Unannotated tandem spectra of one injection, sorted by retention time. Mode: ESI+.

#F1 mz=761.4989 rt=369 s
{"mz_values": [491.3698,545.4185,613.4839,492.3725,546.4224,184.0542,614.4865,277.2037,531.4034,575.5035],
 "intensity_values": [100,81,40,30,30,29,23,19,14,12]}

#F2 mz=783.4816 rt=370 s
{"mz_values": [685.5021,474.3748,686.5049,184.0545,783.4792,780.5646,628.4803,748.5743,766.5862,768.6038],
 "intensity_values": [100,58,54,44,39,33,28,22,22,20]}

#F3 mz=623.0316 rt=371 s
{"mz_values": [623.0324,540.0049,558.0154,477.9857,475.9907,393.9632,455.9819,413.9696,415.9664,541.0070],
 "intensity_values": [100,89,33,31,19,17,15,13,12,9]}

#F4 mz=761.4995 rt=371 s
{"mz_values": [491.3700,545.4188,613.4829,546.4218,184.0544,614.4846,492.3699,531.4012,575.5019,277.2039],
 "intensity_values": [100,93,57,37,35,34,33,29,22,19]}

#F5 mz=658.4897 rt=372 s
{"mz_values": [658.4909,474.3747,420.2528,236.1354,475.3791,456.3656,628.4818,402.2415,144.0779,421.2590],
 "intensity_values": [100,35,21,16,13,6,5,5,4,4]}

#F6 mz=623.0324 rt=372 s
{"mz_values": [623.0316,540.0037,477.9851,558.0165,393.9634,475.9914,455.9818,413.9710,415.9701,541.0057],
 "intensity_values": [100,91,35,30,20,17,17,14,12,11]}

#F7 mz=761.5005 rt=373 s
{"mz_values": [491.3697,613.4828,545.4169,492.3749,184.0546,546.4188,614.4870,263.2245,575.5031,531.4012],
 "intensity_values": [100,39,36,36,27,18,17,14,13,12]}

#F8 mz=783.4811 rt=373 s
{"mz_values": [685.5035,184.0543,783.4810,686.5063,474.3734,766.5872,668.5023,628.4846,768.6001,635.4652],
 "intensity_values": [100,49,47,43,29,17,16,15,12,12]}

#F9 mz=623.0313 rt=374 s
{"mz_values": [623.0314,540.0045,477.9855,558.0153,475.9901,455.9828,393.9625,413.9707,415.9645,541.0054],
 "intensity_values": [100,79,34,26,17,16,15,11,11,8]}

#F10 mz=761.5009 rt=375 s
{"mz_values": [491.3690,184.0541,492.3712,613.4826,575.5001,545.4166,614.4869,109.0760,576.5046,263.2237],
 "intensity_values": [100,58,38,29,28,22,15,11,11,11]}

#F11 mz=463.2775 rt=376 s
{"mz_values": [463.2771,355.2156,356.2202,373.2273,357.2254,131.0208],
 "intensity_values": [100,33,8,1,1,1]}

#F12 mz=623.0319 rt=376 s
{"mz_values": [623.0325,540.0034,477.9854,558.0134,475.9881,455.9815,393.9649,413.9724,415.9669,541.0067],
 "intensity_values": [100,85,30,28,18,13,13,12,11,8]}

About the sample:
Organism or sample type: Clavulina coralloides
MS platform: impact HD
Material: mushroom fruiting body tissue
Setting: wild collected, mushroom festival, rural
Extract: methanol
Project: Mount Pisgah Mushrooms 2019 Samples
Accession: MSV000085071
